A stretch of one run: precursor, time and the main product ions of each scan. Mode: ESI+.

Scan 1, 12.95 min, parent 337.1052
133.9744 3
165.8784 4
169.8786 3
199.0761 3
212.8577 3
249.8797 3
264.0552 3
268.9218 3
307.0801 3
337.1062 100

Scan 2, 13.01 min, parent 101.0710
98.0085 34
101.0701 100

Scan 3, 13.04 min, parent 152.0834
110.0714 29
110.0930 17
111.0544 14
111.0703 14
111.0888 12
111.9230 13
118.9509 24
121.0761 18
123.0908 10
152.0838 100

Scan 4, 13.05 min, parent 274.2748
80.9487 7
88.0743 10
90.9774 8
106.9546 13
107.9621 13
176.1230 8
190.9048 12
231.1102 8
256.2602 19
274.2727 100

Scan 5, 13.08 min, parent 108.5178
99.5125 79
100.5104 100

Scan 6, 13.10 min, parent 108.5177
107.9660 52
108.0571 71
108.0786 60
108.5160 100

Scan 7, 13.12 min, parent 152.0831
95.0628 22
110.0702 47
111.0790 20
112.0659 19
112.0762 23
112.1135 16
124.0926 17
135.0936 21
136.0920 24
152.0845 100

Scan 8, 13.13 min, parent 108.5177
99.5130 34
108.5173 100

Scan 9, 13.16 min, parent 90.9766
80.0009 49
88.0019 100
89.0013 45

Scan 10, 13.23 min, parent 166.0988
80.9430 6
89.9963 11
107.0485 5
124.0896 35
125.0589 5
125.0826 25
133.9765 5
148.0931 8
149.0817 5
166.0981 100

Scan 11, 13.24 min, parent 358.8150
115.9617 28
118.9595 16
142.1208 15
184.8945 15
190.9064 100
191.9001 17
275.1610 19
297.1273 17
357.1736 15
357.2900 23

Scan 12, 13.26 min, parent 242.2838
90.9757 5
91.9819 6
115.9632 7
141.0915 8
144.0855 6
175.0893 7
184.0758 8
185.0624 6
238.8828 13
242.2825 100

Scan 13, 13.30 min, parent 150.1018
80.9489 12
82.9414 8
108.0560 7
109.0761 7
123.0900 5
150.1020 100

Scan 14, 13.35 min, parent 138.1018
95.0588 8
97.0695 9
116.9709 16
119.9581 5
120.0849 9
123.0750 7
138.1034 100

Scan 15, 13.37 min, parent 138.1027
95.0576 10
110.0820 12
116.9734 8
135.0947 9
138.1044 100

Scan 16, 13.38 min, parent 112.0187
88.0041 45
89.0021 27
97.0101 100
98.0069 41
100.0141 21
101.0089 4
106.0140 62
107.0116 24
109.0186 24
110.0149 12

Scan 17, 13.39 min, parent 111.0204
87.9416 7
88.0047 44
89.0015 18
91.0076 7
97.0103 100
98.0071 40
101.0154 6
106.0148 35
107.0132 13
109.0195 32

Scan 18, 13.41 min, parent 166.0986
83.0501 11
109.0770 7
121.9742 8
123.0788 9
124.0861 45
125.0828 21
148.0907 24
149.0809 10
150.0652 9
166.0996 100

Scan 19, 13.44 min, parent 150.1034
82.9468 15
107.0873 10
107.9681 9
110.0693 10
134.0806 8
150.1024 100

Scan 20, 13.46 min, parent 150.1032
80.9477 18
82.9453 10
121.0808 6
123.0760 5
123.0905 12
124.0902 8
133.0649 9
150.0998 100

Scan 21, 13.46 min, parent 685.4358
226.9485 4
350.8761 4
352.9085 6
420.8140 4
477.0249 3
497.2965 4
551.3124 5
553.3425 3
636.8964 3
685.4365 100

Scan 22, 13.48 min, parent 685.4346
174.0306 3
190.9023 8
284.8104 4
319.2292 3
413.2896 4
440.2104 4
458.7038 4
602.9649 3
665.4632 6
685.4390 100

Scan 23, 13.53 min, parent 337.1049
124.0826 2
133.1025 3
147.0931 4
156.0718 3
180.0703 3
188.8777 3
254.1744 4
295.0894 3
335.2628 3
337.1037 100

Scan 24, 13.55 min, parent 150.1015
80.9482 84
94.0695 51
107.0564 47
110.0696 59
123.0884 51
124.0885 100

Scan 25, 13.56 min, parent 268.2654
95.0894 12
111.1212 9
137.1337 13
187.0970 14
209.0176 11
213.1554 12
226.2340 11
226.2578 31
254.1820 14
268.2638 100

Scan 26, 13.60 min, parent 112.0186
78.9972 19
88.0041 33
89.0008 18
97.0093 100
98.0076 80
100.0140 16
106.0139 35
107.0136 25
109.0189 20
110.0117 15

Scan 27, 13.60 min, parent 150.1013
80.9487 14
108.0649 12
110.0749 11
122.0956 7
124.0821 10
133.9746 7
134.0676 14
150.1017 100

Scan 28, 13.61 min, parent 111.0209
83.0588 7
88.0043 56
95.0557 3
97.0087 100
98.0072 14
100.0121 7
106.0139 79
107.0098 8
109.0232 23
111.0233 3

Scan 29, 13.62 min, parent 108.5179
97.0138 100
106.0164 94

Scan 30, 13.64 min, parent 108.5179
80.9401 25
99.5093 53
108.5172 100

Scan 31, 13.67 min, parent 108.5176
99.5102 100
108.5182 93

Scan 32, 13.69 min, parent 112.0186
78.9983 9
88.0050 31
89.0019 14
97.0106 100
98.0072 26
100.0127 11
106.0143 50
107.0135 41
109.0195 17

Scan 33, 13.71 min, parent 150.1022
82.9442 5
83.0591 7
108.0824 8
110.0965 10
123.0936 9
133.9305 6
135.0609 16
150.1053 100

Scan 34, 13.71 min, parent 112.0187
88.0045 55
97.0094 100
98.0085 19
98.1093 10
100.0136 16
106.0137 50
107.0148 16
108.0130 9
109.0198 15
110.0190 7

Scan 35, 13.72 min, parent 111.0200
88.0049 48
89.0016 9
97.0098 100
98.0053 16
100.0120 5
100.8689 3
106.0142 27
107.0174 7
109.0171 36
111.0227 15

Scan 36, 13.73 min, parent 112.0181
78.9989 29
88.0040 50
89.0004 16
97.0102 100
98.0081 56
100.0125 17
106.0151 70
107.0136 51
109.0196 30
110.0175 16

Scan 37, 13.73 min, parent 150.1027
80.9481 100
82.9466 32
108.0783 29
110.0709 53
111.0668 37
122.0948 34
132.0954 29
135.0879 29

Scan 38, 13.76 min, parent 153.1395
124.0866 17
153.1380 100

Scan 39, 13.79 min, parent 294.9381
90.9743 38
158.9608 30
164.0417 9
194.1136 10
226.1054 10
226.9535 100
228.9704 11
254.9827 9
266.1593 10
293.2110 13

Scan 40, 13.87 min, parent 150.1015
80.9477 31
82.9439 7
86.0781 11
90.9777 7
94.0630 8
109.0741 12
136.0997 13
150.1027 100

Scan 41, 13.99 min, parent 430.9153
90.9767 41
158.9615 22
171.0288 11
226.9506 100
242.8512 11
320.8569 13
362.9277 13
428.3079 13
429.2148 11
429.2805 11

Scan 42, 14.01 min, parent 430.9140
80.9493 9
90.9775 33
143.9931 9
158.9622 11
182.9008 12
184.8879 25
197.0324 9
226.9498 100
240.9763 11
294.9404 11

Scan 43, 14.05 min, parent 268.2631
80.9477 11
83.0849 44
210.0949 12
216.1261 14
226.1268 18
226.2541 75
227.2533 13
251.1045 12
251.1367 18
268.2658 100

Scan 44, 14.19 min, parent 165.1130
80.9481 64
84.0785 36
94.0677 27
118.9657 28
123.0952 32
124.0873 100
125.0626 37
145.9561 28
147.0953 28
148.0885 85

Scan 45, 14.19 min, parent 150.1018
75.9962 16
80.9478 34
82.9481 11
92.0507 11
97.0624 13
109.0715 24
123.0885 10
134.0701 11
150.1046 100

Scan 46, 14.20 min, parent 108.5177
80.0491 52
83.0602 100

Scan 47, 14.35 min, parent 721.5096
148.9991 10
226.9497 6
495.2717 5
551.3301 6
575.5053 31
607.3994 5
663.4442 13
685.4368 100
686.4463 16
721.5070 46

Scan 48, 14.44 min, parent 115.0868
74.9377 11
76.0279 10
115.0865 100

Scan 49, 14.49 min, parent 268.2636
83.0820 8
95.0842 10
113.1314 10
180.8597 9
181.1580 10
184.1107 8
206.9036 11
209.1515 10
226.2556 23
268.2658 100

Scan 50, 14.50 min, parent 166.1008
83.0577 10
107.0643 6
123.0972 7
124.0888 34
125.0822 37
126.0748 7
127.0932 6
148.0890 18
149.0786 6
166.1016 100

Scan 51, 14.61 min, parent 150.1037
80.9475 2
82.9422 4
110.0803 4
111.0910 5
112.0948 5
133.0779 13
135.1055 6
136.0692 6
150.1021 100

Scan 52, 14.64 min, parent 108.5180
98.0123 88
100.1278 26
104.8545 17
106.0168 100
107.0107 36

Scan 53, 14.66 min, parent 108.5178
86.0092 22
87.0033 61
88.0047 23
95.0122 8
96.0102 52
97.0100 34
98.0131 100
98.9727 8
99.0156 10
106.0146 18

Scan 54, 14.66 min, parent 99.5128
74.9378 3
78.9982 3
87.0064 11
87.1103 2
88.0051 39
89.0031 4
90.0008 2
96.0133 2
97.0100 100
98.0064 19

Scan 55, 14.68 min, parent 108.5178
86.0049 5
87.0053 99
88.0036 7
91.8896 4
93.1236 4
95.0103 10
96.0100 100
98.0132 36
99.0189 7
105.0157 7

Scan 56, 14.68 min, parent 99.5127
74.9346 3
79.0000 10
87.0037 14
88.0045 25
89.0028 17
92.0050 3
96.0076 15
96.9783 3
97.0099 100
98.0092 25

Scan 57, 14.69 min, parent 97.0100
86.0056 19
87.0039 88
97.0100 100

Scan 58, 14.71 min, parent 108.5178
76.0724 3
79.9063 4
85.0095 3
86.0062 11
87.0045 100
96.0099 81
98.0138 38
99.0129 7
100.0136 4
105.0149 12

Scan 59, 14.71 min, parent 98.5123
77.9991 17
82.9965 6
87.0040 79
87.9853 7
88.0035 6
90.9472 10
91.0031 7
95.0113 11
96.0092 100
97.0105 20

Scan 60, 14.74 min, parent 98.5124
77.9994 6
86.0072 4
87.0045 97
88.0062 10
88.9542 2
89.8941 2
90.9460 2
95.0121 10
96.0093 100
97.0105 8

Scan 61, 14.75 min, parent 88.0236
78.0001 26
82.9952 12
86.0060 100

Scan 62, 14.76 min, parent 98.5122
74.9422 2
77.0024 2
77.9986 11
82.9953 3
86.9482 2
87.0048 66
88.0047 6
90.9472 4
96.0097 100
97.0114 12

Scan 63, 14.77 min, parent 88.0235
76.9996 11
77.9992 33
86.0054 100
86.0242 13

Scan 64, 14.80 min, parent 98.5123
77.9995 4
86.0079 2
87.0043 100
87.0381 1
87.0899 1
88.0052 2
88.9457 1
90.9468 3
96.0096 90
97.0095 6

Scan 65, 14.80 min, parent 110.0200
77.9993 7
86.0063 5
87.0045 100
95.0130 3
96.0096 75
98.0144 7
99.0133 27
105.0150 7
108.0191 3
110.0206 6

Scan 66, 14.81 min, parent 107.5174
86.0063 100
87.0018 7
87.0872 9
90.9065 10
90.9487 7
95.0121 62
96.0097 36
98.0068 10

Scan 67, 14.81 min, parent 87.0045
85.0064 5
87.0054 100

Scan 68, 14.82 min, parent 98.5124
77.0010 1
77.9979 5
86.0109 2
86.9480 1
87.0047 94
90.9482 5
95.0119 8
96.0095 100
97.0108 5

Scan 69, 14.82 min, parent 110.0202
77.9986 6
86.0070 5
87.0044 100
95.0107 3
96.0098 76
98.0142 9
99.0134 25
105.0154 7
108.0188 4
110.0198 10

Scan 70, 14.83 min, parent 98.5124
77.9992 6
86.0066 3
87.0045 89
87.0714 2
88.9497 2
89.0132 1
90.9478 2
95.0134 5
96.0093 100
97.0113 1

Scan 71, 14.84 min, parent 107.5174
86.0074 100
87.0031 43
88.9539 8
90.9470 6
95.0113 69
95.1070 5
96.0099 8
98.0095 9
104.0187 8

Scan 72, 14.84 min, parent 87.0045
77.0014 14
87.0035 100

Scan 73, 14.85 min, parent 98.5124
77.9981 4
82.9983 2
86.0061 3
87.0046 95
88.0036 3
88.9528 3
90.9478 6
95.0114 7
96.0092 100
97.0099 3

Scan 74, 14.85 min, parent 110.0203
77.9988 6
86.0075 5
87.0045 100
95.0124 3
96.0096 77
98.0147 6
99.0134 27
99.9474 4
105.0148 7
110.0200 9

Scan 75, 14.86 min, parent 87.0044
77.0010 30
77.9984 37
85.0064 30
87.0050 100

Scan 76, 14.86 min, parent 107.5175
78.0000 12
86.0064 100
87.0042 40
88.9541 8
90.9489 6
94.0102 8
95.0113 69
96.0089 24
97.9539 5
98.0124 15

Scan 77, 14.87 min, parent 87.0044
77.0011 68
82.0009 53
84.0139 68
87.0045 100

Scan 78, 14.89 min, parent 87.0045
77.0008 34
87.0041 100

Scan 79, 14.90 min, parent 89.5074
77.9992 5
86.0069 4
87.0045 100

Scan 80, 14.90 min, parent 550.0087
113.9613 4
115.9584 24
131.9740 6
133.9696 20
321.9305 4
525.9894 5
526.9930 100
527.4925 27
528.0017 7
538.4989 17

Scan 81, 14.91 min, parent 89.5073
77.9985 6
86.0069 5
87.0047 100

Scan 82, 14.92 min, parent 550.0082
115.9583 12
131.9746 5
133.9696 15
247.9315 7
525.9885 7
526.9940 100
527.4940 36
527.9926 5
537.0012 5
538.4952 13

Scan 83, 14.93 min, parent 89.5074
77.9989 7
86.0068 5
87.0045 100

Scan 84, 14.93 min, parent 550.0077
115.9604 30
133.9695 18
151.9827 5
321.9313 7
525.9971 11
526.9926 100
527.4950 21
527.9906 7
538.4955 13
538.9944 8

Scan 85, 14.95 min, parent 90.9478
87.0048 100
87.0803 9
90.9471 22

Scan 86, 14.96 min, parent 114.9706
88.9605 2
90.9480 100
91.9479 8
92.0186 3
99.0055 6
100.9425 15
102.9427 2
108.9594 17
110.9495 2
112.9757 2

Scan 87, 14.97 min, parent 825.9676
259.9257 11
263.9041 13
266.9178 13
337.9015 22
561.9304 16
581.9351 21
582.9478 11
665.1097 12
740.9918 12
825.9653 100

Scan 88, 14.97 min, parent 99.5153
78.0000 4
86.0071 2
87.0047 100
88.0063 1
90.9488 9
95.0119 2
96.0099 59
97.0119 1
98.0105 1

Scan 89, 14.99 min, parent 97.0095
78.0002 13
86.0056 12
87.0045 100
88.0041 3
90.9488 8
91.9467 1
94.9254 2
94.9981 1
95.0102 2
97.0109 10

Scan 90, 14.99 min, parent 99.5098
77.9995 5
82.9961 1
86.0077 6
87.0048 100
88.0052 4
90.9473 9
95.0116 5
96.0096 55
97.0099 4
98.0002 2

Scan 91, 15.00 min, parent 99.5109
77.9994 4
86.0065 7
87.0049 100
88.0050 3
88.9531 1
90.9480 10
95.0130 2
96.0100 48
97.0094 2
98.0087 2

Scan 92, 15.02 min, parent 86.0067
84.9583 100

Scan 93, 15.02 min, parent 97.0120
78.0000 7
78.0467 2
82.8873 2
85.0108 3
86.0070 10
87.0041 100
89.9415 2
90.9458 13
91.9498 2
97.0082 2

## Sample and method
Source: Citrus sinensis
Instrument: maXis 4G
Preparation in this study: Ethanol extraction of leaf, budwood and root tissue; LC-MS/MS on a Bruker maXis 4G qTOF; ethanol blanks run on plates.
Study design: Ethanol extracts of sweet orange (Citrus sinensis) trees from Florida orchards were profiled by LC-MS to study citrus greening (HLB). Trees classed as survivors, sick or non-survivors were sampled across groves, rootstocks and scions, in leaf, budwood and root tissue over two years.
Sample: extract: ethanol; material: Budwood; health: Sick; genotype: rootstock 897 (Cleo x Flying Dragon Trifoliate); strain: Ruby Red scion; disease rating: 4; setting: orchard grove
Data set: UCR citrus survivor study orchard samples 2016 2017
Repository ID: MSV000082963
